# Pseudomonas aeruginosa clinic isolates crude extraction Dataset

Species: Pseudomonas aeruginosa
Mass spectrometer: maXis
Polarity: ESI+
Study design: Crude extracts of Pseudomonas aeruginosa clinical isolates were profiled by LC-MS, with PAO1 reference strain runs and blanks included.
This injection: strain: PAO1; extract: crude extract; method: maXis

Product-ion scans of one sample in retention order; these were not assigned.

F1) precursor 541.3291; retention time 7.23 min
{"mass": [47.054, 158.104, 158.871, 159.071, 169.044, 170.971, 171.088, 187.057, 212.129, 225.145, 256.139, 260.156, 260.988, 270.268, 286.135, 312.970, 319.154, 321.960, 340.218, 354.145, 357.183, 371.201, 377.438, 378.007, 381.180, 383.143, 389.850, 395.273, 396.271, 442.470, 451.491, 522.323, 523.314, 526.321, 539.356, 541.327],
 "height": [117, 110, 110, 121, 227, 193, 153, 112, 112, 180, 209, 178, 119, 162, 119, 113, 142, 130, 112, 119, 459, 176, 130, 139, 113, 112, 135, 331, 225, 214, 194, 113, 290, 121, 468, 999]}

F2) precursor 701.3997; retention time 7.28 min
{"mass": [107.086, 111.045, 126.054, 129.054, 137.140, 198.150, 199.169, 248.083, 263.042, 275.108, 293.118, 295.127, 315.101, 333.112, 350.259, 391.156, 400.225, 401.060, 408.286, 408.997, 409.199, 409.284, 410.287, 413.196, 428.834, 500.094, 503.242, 531.260, 543.772, 555.350, 556.348, 561.083, 690.189, 698.920, 699.376, 701.400],
 "height": [62, 71, 72, 73, 74, 57, 115, 66, 65, 63, 160, 68, 92, 86, 58, 63, 59, 64, 57, 57, 57, 202, 124, 60, 58, 65, 105, 97, 59, 125, 63, 69, 58, 59, 151, 999]}

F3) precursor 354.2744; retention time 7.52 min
{"mass": [81.953, 101.044, 111.116, 118.080, 120.092, 123.115, 135.013, 136.924, 151.074, 158.057, 159.064, 172.073, 173.079, 178.010, 206.985, 209.083, 212.930, 213.075, 222.230, 227.087, 229.145, 229.949, 239.872, 256.257, 271.916, 275.107, 277.872, 277.911, 278.937, 284.190, 285.172, 303.182, 312.899, 317.022, 329.885, 354.274],
 "height": [131, 147, 178, 139, 144, 155, 170, 160, 131, 142, 170, 134, 144, 178, 190, 142, 152, 152, 136, 142, 155, 147, 173, 131, 142, 136, 178, 136, 136, 155, 147, 281, 167, 188, 144, 999]}

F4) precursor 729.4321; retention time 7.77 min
{"mass": [119.081, 147.062, 171.138, 211.204, 299.077, 315.100, 331.220, 368.004, 370.174, 384.371, 398.205, 402.128, 415.216, 421.803, 434.973, 437.324, 493.272, 493.507, 497.199, 501.746, 504.204, 531.266, 551.994, 574.095, 583.367, 585.402, 586.755, 659.284, 665.314, 668.077, 668.730, 673.119, 688.711, 705.753, 727.436, 729.433],
 "height": [144, 105, 135, 126, 139, 103, 116, 111, 129, 131, 141, 122, 122, 107, 141, 169, 135, 141, 111, 137, 120, 107, 159, 105, 201, 111, 135, 105, 111, 126, 116, 105, 107, 114, 116, 999]}

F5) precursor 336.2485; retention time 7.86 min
{"mass": [105.070, 138.952, 145.069, 152.105, 154.934, 167.005, 175.063, 185.047, 195.087, 196.095, 206.164, 206.896, 209.131, 211.051, 214.804, 215.895, 223.739, 224.125, 225.128, 230.967, 250.857, 255.881, 258.877, 258.895, 265.798, 273.216, 276.906, 277.901, 284.868, 293.174, 299.906, 304.932, 311.184, 312.191, 321.204, 336.246],
 "height": [51, 53, 57, 241, 54, 67, 78, 62, 94, 58, 57, 52, 53, 54, 68, 66, 54, 999, 201, 66, 56, 57, 63, 102, 65, 80, 106, 66, 57, 164, 58, 71, 142, 90, 59, 277]}

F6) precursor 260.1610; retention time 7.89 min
{"mass": [64.971, 89.020, 127.007, 130.067, 140.919, 145.057, 146.058, 147.065, 157.048, 158.199, 159.067, 165.881, 174.055, 174.924, 175.061, 176.064, 186.053, 186.094, 187.058, 187.839, 188.069, 189.074, 198.922, 199.919, 200.107, 202.084, 208.223, 216.923, 218.933, 228.991, 234.932, 236.944, 237.935, 237.966, 254.957, 260.161],
 "height": [81, 56, 62, 62, 59, 62, 116, 146, 57, 66, 59, 59, 61, 59, 999, 101, 207, 64, 93, 59, 207, 175, 143, 74, 59, 76, 67, 103, 74, 61, 81, 94, 61, 68, 58, 631]}

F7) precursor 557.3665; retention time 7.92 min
{"mass": [72.887, 111.083, 137.128, 163.149, 172.071, 181.156, 186.093, 197.071, 199.169, 220.228, 242.154, 260.159, 261.164, 268.111, 271.194, 272.197, 286.172, 295.220, 305.262, 319.912, 337.209, 339.211, 344.099, 355.010, 382.844, 413.208, 415.212, 416.286, 427.505, 537.332, 538.339, 539.227, 539.358, 540.363, 541.398, 542.389],
 "height": [69, 68, 93, 64, 102, 68, 84, 82, 129, 76, 82, 162, 112, 65, 103, 68, 269, 64, 68, 71, 70, 71, 65, 68, 80, 75, 70, 67, 65, 188, 164, 74, 999, 185, 76, 99]}

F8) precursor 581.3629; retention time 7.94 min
{"mass": [143.922, 187.054, 198.088, 239.156, 260.156, 266.145, 270.838, 287.162, 298.222, 309.163, 314.880, 337.362, 380.850, 385.214, 395.158, 395.210, 402.846, 411.673, 412.205, 418.383, 435.292, 435.338, 436.300, 439.233, 495.785, 512.122, 513.676, 519.282, 544.779, 548.327, 563.352, 564.356, 565.351, 567.380, 579.311, 581.360],
 "height": [121, 135, 130, 123, 123, 119, 153, 119, 139, 132, 162, 137, 141, 130, 132, 191, 130, 164, 128, 162, 321, 128, 130, 150, 144, 135, 144, 121, 168, 126, 889, 314, 191, 168, 126, 999]}

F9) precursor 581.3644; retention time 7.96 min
{"mass": [182.055, 197.054, 199.915, 216.138, 232.936, 239.159, 269.006, 270.190, 293.200, 297.998, 306.010, 306.915, 326.207, 330.178, 339.119, 342.029, 365.315, 382.833, 385.211, 391.210, 402.950, 425.184, 432.806, 435.302, 436.310, 437.299, 439.234, 451.230, 504.928, 549.338, 561.340, 563.356, 564.357, 565.370, 579.350, 581.359],
 "height": [75, 71, 76, 74, 83, 192, 105, 79, 75, 73, 102, 71, 75, 75, 71, 93, 83, 74, 273, 82, 75, 77, 73, 422, 110, 73, 134, 79, 76, 74, 74, 683, 376, 108, 123, 999]}

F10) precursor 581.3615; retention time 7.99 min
{"mass": [181.050, 235.105, 237.145, 239.159, 240.171, 248.221, 267.708, 268.998, 286.172, 288.193, 288.216, 292.172, 300.185, 314.100, 371.737, 375.181, 379.160, 385.215, 402.830, 408.025, 411.202, 427.307, 435.301, 437.212, 439.228, 441.246, 461.260, 465.247, 547.320, 561.332, 563.353, 564.360, 565.372, 566.376, 567.414, 581.359],
 "height": [79, 98, 77, 281, 77, 86, 97, 117, 78, 82, 78, 81, 89, 87, 91, 78, 89, 263, 100, 81, 106, 83, 257, 89, 103, 81, 96, 108, 78, 79, 592, 553, 127, 125, 87, 999]}

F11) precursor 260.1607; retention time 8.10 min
{"mass": [97.965, 98.973, 104.049, 109.945, 111.062, 126.121, 142.069, 146.057, 147.065, 154.959, 160.023, 165.019, 175.060, 176.063, 186.054, 186.086, 188.065, 189.074, 189.900, 190.081, 191.936, 193.073, 198.916, 200.067, 200.920, 202.078, 214.113, 216.915, 218.938, 234.935, 236.940, 240.800, 247.138, 252.945, 254.956, 260.161],
 "height": [66, 71, 67, 70, 60, 62, 77, 86, 185, 81, 61, 65, 999, 78, 202, 71, 132, 156, 73, 70, 72, 80, 98, 66, 106, 72, 66, 59, 62, 116, 125, 70, 71, 86, 97, 493]}

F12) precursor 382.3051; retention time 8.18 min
{"mass": [110.990, 118.082, 134.090, 136.027, 159.066, 160.074, 172.075, 182.018, 188.029, 189.045, 190.048, 195.922, 201.005, 208.014, 213.070, 216.068, 227.060, 244.058, 266.132, 285.157, 307.124, 313.058, 320.882, 321.204, 332.876, 338.902, 340.218, 343.155, 347.239, 355.104, 360.948, 361.402, 363.121, 372.013, 380.294, 382.306],
 "height": [87, 107, 104, 98, 100, 100, 182, 109, 104, 91, 98, 98, 91, 95, 93, 96, 95, 122, 95, 86, 107, 120, 135, 100, 87, 111, 107, 151, 113, 98, 98, 86, 116, 87, 100, 999]}

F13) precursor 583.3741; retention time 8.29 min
{"mass": [68.933, 119.083, 134.056, 161.112, 212.782, 240.143, 269.008, 275.258, 282.085, 286.176, 291.051, 295.189, 302.218, 314.204, 317.185, 327.226, 328.224, 331.208, 337.212, 339.246, 357.183, 367.226, 419.217, 421.249, 422.261, 437.315, 438.326, 452.761, 453.739, 489.806, 545.002, 549.338, 565.372, 566.372, 581.370, 583.378],
 "height": [181, 181, 190, 164, 204, 178, 261, 169, 230, 500, 212, 399, 178, 195, 166, 637, 365, 195, 172, 192, 195, 210, 187, 342, 172, 181, 224, 212, 264, 175, 172, 273, 233, 439, 267, 999]}

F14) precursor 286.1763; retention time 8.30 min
{"mass": [46.942, 104.866, 115.933, 117.062, 132.041, 141.820, 144.082, 144.959, 146.058, 147.069, 159.060, 159.812, 162.052, 167.072, 170.057, 174.051, 174.093, 175.061, 176.066, 177.071, 186.051, 187.056, 188.068, 189.074, 189.152, 190.086, 197.079, 200.066, 202.083, 214.091, 226.907, 261.908, 278.947, 284.319, 286.176],
 "height": [29, 27, 29, 29, 45, 33, 32, 26, 107, 60, 27, 29, 60, 33, 29, 199, 30, 816, 172, 30, 999, 169, 392, 74, 27, 27, 28, 89, 81, 32, 28, 27, 28, 32, 619]}

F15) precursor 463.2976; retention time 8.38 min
{"mass": [95.080, 146.008, 157.118, 159.116, 166.997, 173.090, 185.886, 191.157, 197.124, 211.028, 211.884, 239.052, 239.102, 239.145, 251.901, 257.245, 260.163, 270.004, 270.030, 276.802, 286.172, 292.291, 295.191, 303.236, 304.228, 313.202, 314.203, 320.873, 331.213, 349.228, 351.173, 352.176, 412.929, 413.216, 425.149, 463.295],
 "height": [82, 82, 87, 105, 149, 88, 79, 105, 85, 91, 85, 166, 102, 85, 94, 225, 81, 81, 105, 81, 81, 99, 359, 82, 90, 217, 125, 84, 152, 123, 461, 325, 90, 82, 179, 999]}

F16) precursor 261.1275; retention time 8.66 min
{"mass": [73.971, 80.087, 81.962, 113.969, 134.056, 136.924, 138.987, 146.057, 146.092, 147.065, 147.985, 151.042, 151.094, 158.059, 158.918, 159.065, 161.039, 162.050, 171.062, 172.081, 175.025, 175.059, 176.067, 185.827, 187.049, 188.068, 189.073, 202.084, 223.094, 234.097, 236.938, 237.098, 244.080, 244.111, 247.116, 259.281],
 "height": [56, 52, 64, 56, 69, 71, 65, 110, 56, 131, 84, 54, 65, 73, 53, 108, 59, 113, 54, 69, 73, 999, 222, 76, 70, 119, 110, 96, 64, 61, 60, 59, 60, 61, 58, 78]}

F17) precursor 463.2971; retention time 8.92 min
{"mass": [119.081, 129.100, 141.053, 157.051, 180.147, 212.066, 231.030, 240.914, 258.891, 264.230, 266.977, 268.027, 295.179, 308.898, 314.813, 316.371, 322.210, 327.217, 339.213, 344.834, 346.047, 349.682, 351.179, 352.184, 358.274, 369.256, 373.138, 375.659, 407.229, 411.201, 417.306, 419.226, 432.400, 438.856, 443.942, 463.296],
 "height": [129, 139, 131, 124, 124, 120, 103, 110, 124, 131, 143, 110, 136, 131, 136, 163, 117, 136, 124, 153, 100, 117, 103, 127, 127, 194, 108, 134, 103, 115, 117, 127, 148, 146, 105, 999]}

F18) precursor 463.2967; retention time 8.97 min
{"mass": [128.985, 141.051, 162.078, 175.055, 179.099, 195.035, 237.104, 248.933, 270.007, 276.147, 292.189, 305.026, 306.198, 309.996, 314.213, 320.930, 327.221, 329.243, 339.202, 342.231, 346.368, 351.171, 351.772, 352.179, 353.187, 356.248, 373.842, 393.417, 404.785, 405.998, 429.700, 435.172, 436.297, 446.224, 448.184, 463.298],
 "height": [178, 173, 106, 116, 106, 119, 124, 158, 141, 106, 121, 156, 116, 141, 106, 129, 151, 126, 139, 116, 151, 230, 111, 235, 104, 134, 124, 134, 116, 114, 124, 228, 109, 114, 111, 999]}

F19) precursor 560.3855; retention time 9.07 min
{"mass": [120.993, 151.074, 176.083, 179.068, 193.018, 197.077, 208.128, 215.089, 220.932, 239.084, 246.144, 279.103, 280.134, 288.915, 306.153, 311.901, 330.171, 338.829, 339.111, 349.318, 350.229, 360.163, 388.238, 390.192, 390.990, 391.201, 422.318, 448.256, 451.221, 452.225, 480.479, 503.328, 504.369, 557.344, 558.370, 560.385],
 "height": [155, 153, 91, 434, 87, 781, 189, 136, 105, 143, 94, 115, 91, 161, 90, 91, 122, 92, 87, 94, 97, 99, 95, 102, 94, 217, 88, 437, 323, 90, 133, 281, 95, 144, 435, 999]}

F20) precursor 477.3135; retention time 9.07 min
{"mass": [86.983, 109.137, 109.935, 112.870, 114.922, 145.014, 153.051, 154.057, 171.061, 187.011, 193.047, 219.048, 219.131, 235.054, 242.148, 244.726, 253.065, 254.069, 294.161, 307.100, 307.253, 308.251, 363.174, 363.246, 365.188, 365.306, 366.191, 367.188, 368.194, 395.661, 399.305, 400.833, 417.294, 425.324, 474.345, 477.313],
 "height": [55, 54, 55, 65, 62, 55, 246, 68, 98, 57, 79, 65, 49, 69, 56, 52, 83, 57, 51, 57, 58, 50, 51, 49, 480, 49, 246, 56, 62, 51, 52, 53, 99, 61, 54, 999]}

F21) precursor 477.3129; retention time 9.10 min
{"mass": [106.061, 107.049, 107.956, 134.999, 153.052, 154.054, 171.063, 186.063, 193.048, 205.072, 216.249, 219.135, 253.063, 254.076, 259.262, 287.037, 304.342, 305.168, 306.184, 329.217, 338.019, 341.231, 347.146, 365.188, 366.193, 367.204, 367.443, 379.664, 417.295, 425.246, 429.803, 440.758, 453.197, 474.291, 475.273, 477.311],
 "height": [30, 30, 38, 34, 317, 36, 57, 31, 50, 35, 35, 36, 84, 32, 31, 38, 35, 57, 35, 33, 36, 34, 32, 359, 129, 43, 33, 38, 34, 33, 31, 31, 33, 50, 43, 999]}

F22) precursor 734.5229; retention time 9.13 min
{"mass": [95.084, 141.084, 160.875, 173.120, 185.128, 191.174, 226.950, 239.240, 258.286, 259.089, 260.166, 289.191, 306.281, 327.221, 337.262, 378.134, 382.078, 390.845, 392.198, 439.319, 455.295, 472.551, 506.780, 558.739, 563.517, 575.496, 575.631, 576.501, 592.522, 600.738, 653.739, 661.344, 667.733, 690.487, 731.544, 732.450],
 "height": [135, 117, 130, 139, 123, 115, 132, 251, 137, 117, 130, 126, 121, 108, 135, 126, 126, 117, 119, 126, 130, 139, 117, 126, 115, 999, 112, 521, 119, 168, 108, 121, 144, 108, 105, 222]}

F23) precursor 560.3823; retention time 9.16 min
{"mass": [175.058, 184.147, 197.078, 220.930, 234.149, 235.115, 236.123, 252.125, 254.134, 258.110, 260.158, 278.902, 288.921, 303.160, 306.362, 312.872, 314.333, 320.239, 322.864, 330.677, 331.890, 378.852, 388.240, 446.240, 447.245, 448.262, 449.260, 449.301, 452.242, 454.801, 499.354, 500.365, 501.367, 502.385, 558.373, 560.384],
 "height": [136, 109, 405, 113, 111, 122, 201, 127, 338, 113, 456, 204, 173, 199, 116, 118, 115, 122, 113, 159, 190, 106, 225, 153, 106, 225, 181, 115, 120, 139, 139, 664, 162, 122, 312, 999]}

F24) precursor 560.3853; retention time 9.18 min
{"mass": [169.060, 175.061, 179.073, 183.167, 194.871, 197.074, 206.942, 207.105, 220.931, 225.064, 234.105, 236.127, 249.108, 250.120, 254.137, 260.160, 304.217, 305.167, 306.114, 337.253, 345.004, 364.673, 388.238, 423.652, 447.233, 448.258, 449.264, 451.251, 498.351, 499.337, 500.367, 500.815, 557.429, 558.375, 558.435, 560.384],
 "height": [53, 53, 61, 51, 58, 85, 50, 53, 95, 75, 69, 198, 56, 54, 124, 305, 51, 73, 58, 50, 63, 55, 192, 58, 58, 104, 90, 79, 92, 61, 321, 67, 138, 255, 56, 999]}

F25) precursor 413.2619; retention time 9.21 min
{"mass": [93.890, 171.001, 173.021, 173.076, 182.096, 189.012, 201.121, 205.012, 210.898, 219.980, 240.914, 266.106, 273.009, 274.141, 278.900, 282.854, 286.182, 300.710, 300.872, 301.137, 302.137, 302.883, 303.146, 315.134, 322.878, 323.869, 343.175, 353.120, 354.897, 367.237, 369.149, 383.331, 394.407, 398.161, 411.435, 413.261],
 "height": [79, 236, 148, 98, 92, 489, 86, 115, 81, 79, 82, 82, 107, 117, 98, 79, 82, 96, 82, 999, 357, 86, 94, 92, 121, 79, 105, 100, 113, 84, 77, 84, 90, 121, 117, 291]}

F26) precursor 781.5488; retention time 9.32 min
{"mass": [155.135, 167.090, 227.744, 258.139, 262.139, 279.150, 307.665, 346.983, 355.062, 389.246, 391.277, 392.279, 393.290, 405.001, 413.261, 414.262, 415.271, 415.301, 421.036, 422.034, 423.033, 431.271, 443.062, 458.052, 463.083, 463.223, 516.073, 534.839, 605.271, 606.754, 630.789, 636.969, 695.304, 697.288, 713.404, 779.469],
 "height": [154, 121, 142, 121, 138, 119, 123, 134, 115, 131, 999, 206, 140, 127, 851, 321, 115, 117, 119, 288, 209, 138, 121, 125, 127, 146, 123, 127, 117, 123, 117, 129, 125, 142, 117, 188]}

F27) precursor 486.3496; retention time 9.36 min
{"mass": [153.184, 178.116, 202.117, 217.075, 222.857, 244.095, 244.288, 262.103, 278.907, 282.903, 300.179, 300.882, 303.170, 315.169, 316.113, 318.242, 326.021, 339.723, 347.421, 349.392, 362.867, 367.920, 374.092, 374.173, 374.225, 375.230, 377.226, 398.177, 410.334, 424.820, 431.028, 441.694, 443.016, 470.348, 484.337, 486.351],
 "height": [24, 24, 31, 25, 24, 24, 25, 155, 26, 27, 25, 30, 30, 35, 32, 36, 28, 27, 26, 25, 28, 28, 28, 28, 520, 120, 24, 28, 27, 29, 24, 24, 28, 27, 28, 999]}

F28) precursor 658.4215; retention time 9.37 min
{"mass": [81.033, 94.933, 206.764, 219.072, 226.948, 264.153, 274.131, 286.169, 292.151, 293.170, 301.196, 327.214, 334.157, 365.102, 372.858, 409.183, 459.997, 485.594, 493.290, 498.810, 503.454, 521.437, 526.984, 538.387, 550.766, 564.429, 588.385, 598.422, 599.386, 600.422, 601.304, 613.470, 655.424, 655.472, 655.862, 658.419],
 "height": [108, 120, 112, 140, 110, 110, 112, 112, 316, 216, 102, 116, 150, 114, 106, 118, 106, 114, 108, 110, 100, 114, 102, 96, 96, 98, 98, 136, 96, 182, 112, 110, 122, 100, 132, 999]}

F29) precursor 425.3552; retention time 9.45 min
{"mass": [119.051, 140.943, 143.931, 156.989, 168.099, 181.048, 191.080, 200.101, 209.114, 213.956, 223.915, 226.898, 240.913, 241.919, 244.888, 246.051, 255.026, 267.226, 272.047, 281.798, 309.254, 312.871, 320.200, 321.689, 331.115, 342.839, 357.296, 358.398, 373.261, 378.854, 399.245, 400.952, 405.169, 414.102, 423.292, 425.355],
 "height": [22, 20, 29, 24, 27, 21, 24, 30, 21, 23, 29, 20, 28, 23, 43, 23, 30, 25, 23, 27, 30, 23, 27, 20, 31, 27, 20, 33, 20, 23, 24, 29, 21, 22, 22, 999]}

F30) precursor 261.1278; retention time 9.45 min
{"mass": [50.981, 55.003, 82.001, 90.063, 100.986, 104.047, 118.065, 127.027, 129.058, 130.062, 133.008, 133.051, 146.057, 147.067, 148.072, 158.056, 159.061, 162.050, 172.078, 174.043, 175.062, 176.030, 176.065, 188.070, 205.100, 233.102, 234.124, 243.145, 248.131, 249.878, 259.131, 261.132],
 "height": [98, 136, 129, 98, 136, 89, 120, 102, 85, 118, 120, 113, 120, 140, 153, 118, 89, 109, 113, 145, 999, 127, 342, 225, 136, 98, 85, 160, 129, 158, 120, 209]}

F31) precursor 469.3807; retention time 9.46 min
{"mass": [167.139, 181.093, 182.120, 226.955, 227.048, 227.192, 234.033, 255.245, 260.161, 263.875, 277.225, 301.880, 304.950, 305.130, 308.891, 314.837, 321.208, 321.308, 371.856, 381.682, 385.175, 392.096, 404.065, 413.414, 416.676, 421.052, 426.461, 429.329, 438.323, 441.209, 466.319, 466.503, 467.302, 467.534, 467.798, 469.380],
 "height": [42, 35, 45, 31, 44, 45, 37, 58, 42, 51, 48, 41, 32, 55, 31, 38, 38, 43, 44, 54, 44, 53, 64, 47, 38, 37, 48, 37, 40, 43, 52, 35, 100, 68, 36, 999]}

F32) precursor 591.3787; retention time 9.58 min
{"mass": [82.930, 130.140, 149.823, 193.048, 213.072, 214.081, 218.084, 220.053, 226.111, 250.171, 264.140, 267.119, 286.176, 287.167, 309.324, 310.172, 314.224, 315.186, 325.217, 343.220, 343.255, 390.892, 396.096, 397.269, 440.182, 458.843, 474.438, 481.265, 482.290, 482.808, 491.366, 531.364, 532.197, 533.382, 564.003, 591.380],
 "height": [120, 114, 124, 154, 196, 118, 135, 129, 118, 118, 129, 160, 318, 135, 135, 122, 126, 268, 131, 253, 133, 118, 162, 116, 116, 120, 158, 166, 148, 116, 139, 230, 118, 116, 150, 999]}

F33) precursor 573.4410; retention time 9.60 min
{"mass": [102.966, 103.053, 103.104, 163.116, 167.069, 218.778, 226.949, 245.165, 255.993, 256.896, 258.772, 260.137, 274.144, 286.185, 288.198, 292.802, 293.205, 294.205, 303.230, 319.215, 321.237, 322.237, 322.266, 323.235, 333.181, 353.097, 371.158, 390.852, 392.843, 429.716, 436.318, 510.793, 553.374, 555.404, 571.434, 573.441],
 "height": [72, 72, 74, 74, 90, 82, 145, 72, 99, 83, 89, 79, 75, 74, 76, 79, 719, 232, 147, 100, 999, 186, 83, 95, 76, 75, 76, 81, 81, 76, 92, 82, 101, 85, 76, 93]}

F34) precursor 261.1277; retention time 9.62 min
{"mass": [57.938, 73.961, 77.046, 95.895, 103.047, 118.059, 121.849, 130.065, 130.926, 136.920, 137.885, 144.079, 146.056, 147.070, 157.128, 161.044, 173.069, 174.057, 175.034, 175.060, 176.064, 177.066, 179.190, 186.055, 186.093, 188.040, 188.065, 190.081, 203.086, 205.120, 232.842, 245.116, 246.112, 251.267, 259.137, 261.128],
 "height": [66, 85, 101, 77, 79, 74, 93, 73, 86, 89, 71, 86, 249, 147, 69, 74, 67, 139, 64, 999, 206, 90, 70, 82, 74, 80, 229, 85, 89, 70, 77, 98, 149, 96, 92, 308]}

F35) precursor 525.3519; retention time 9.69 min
{"mass": [94.881, 94.902, 133.129, 148.923, 179.107, 181.860, 186.954, 194.039, 203.038, 205.129, 216.275, 222.907, 235.167, 236.181, 256.111, 260.159, 261.166, 263.192, 264.197, 284.136, 285.146, 286.147, 287.144, 291.184, 298.207, 312.162, 313.176, 314.178, 315.175, 324.854, 327.176, 347.287, 362.818, 414.037, 523.327, 525.349],
 "height": [27, 37, 40, 29, 35, 33, 27, 30, 29, 31, 36, 27, 77, 32, 35, 28, 28, 129, 27, 34, 999, 217, 69, 28, 31, 43, 646, 84, 125, 30, 28, 28, 27, 34, 27, 249]}

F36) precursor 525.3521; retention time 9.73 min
{"mass": [142.074, 179.067, 181.227, 187.024, 190.089, 233.902, 235.166, 242.157, 243.155, 250.873, 254.258, 257.197, 263.197, 267.152, 268.164, 270.179, 284.132, 285.147, 286.143, 287.134, 291.170, 300.879, 313.178, 314.186, 322.878, 323.851, 324.879, 362.867, 390.845, 454.349, 460.821, 470.909, 522.396, 523.260, 523.398, 525.349],
 "height": [123, 123, 153, 107, 132, 141, 134, 137, 127, 123, 148, 137, 239, 139, 127, 234, 158, 999, 121, 262, 111, 116, 596, 176, 121, 172, 127, 137, 109, 109, 151, 121, 137, 104, 123, 394]}

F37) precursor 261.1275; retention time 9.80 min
{"mass": [52.012, 94.865, 104.049, 106.049, 126.978, 135.953, 137.059, 146.056, 147.067, 158.062, 159.064, 159.104, 161.044, 162.050, 163.845, 165.090, 170.171, 175.059, 176.064, 177.076, 186.087, 186.109, 188.065, 189.074, 190.072, 200.104, 204.113, 219.099, 232.875, 241.038, 246.119, 247.122, 248.127, 249.124, 258.133, 259.111],
 "height": [91, 85, 91, 83, 72, 89, 83, 119, 227, 100, 89, 85, 76, 76, 85, 95, 81, 999, 246, 127, 143, 85, 288, 246, 86, 158, 76, 75, 81, 85, 81, 78, 81, 100, 86, 81]}

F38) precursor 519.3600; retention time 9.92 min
{"mass": [107.125, 109.065, 158.962, 193.073, 221.028, 255.862, 263.245, 270.288, 295.113, 301.345, 303.080, 320.033, 322.865, 329.860, 341.029, 347.161, 362.833, 362.860, 368.256, 368.828, 381.049, 404.117, 407.179, 407.236, 408.240, 408.817, 409.242, 426.502, 429.675, 430.863, 463.287, 464.303, 465.079, 492.129, 517.375, 519.360],
 "height": [12, 14, 13, 12, 15, 15, 12, 12, 31, 14, 12, 15, 16, 12, 14, 12, 14, 18, 21, 13, 14, 16, 15, 318, 78, 14, 30, 13, 13, 14, 17, 23, 16, 15, 33, 999]}

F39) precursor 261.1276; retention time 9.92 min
{"mass": [116.989, 120.077, 130.074, 132.076, 133.049, 133.065, 144.079, 146.057, 147.062, 148.071, 159.064, 162.053, 174.051, 174.803, 175.059, 176.064, 177.069, 178.097, 187.057, 188.068, 189.076, 216.085, 219.099, 222.275, 225.017, 233.105, 234.094, 236.991, 244.107, 245.122, 248.128, 248.152, 249.077, 254.160, 261.129],
 "height": [65, 59, 94, 97, 87, 42, 64, 181, 83, 87, 62, 87, 64, 58, 999, 129, 70, 59, 78, 132, 225, 78, 75, 71, 64, 81, 72, 87, 83, 83, 138, 93, 80, 91, 241]}

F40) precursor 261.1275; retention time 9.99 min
{"mass": [69.973, 83.880, 92.045, 92.081, 95.872, 107.911, 112.948, 116.042, 133.095, 142.164, 146.053, 147.061, 152.911, 166.071, 173.121, 175.060, 175.906, 176.067, 187.054, 188.068, 189.077, 190.083, 215.011, 226.871, 233.100, 245.109, 247.122, 248.126, 249.008, 249.115, 261.126],
 "height": [148, 168, 148, 135, 113, 135, 138, 170, 138, 178, 123, 283, 128, 143, 133, 999, 135, 165, 143, 145, 153, 140, 153, 103, 143, 115, 210, 228, 133, 155, 480]}
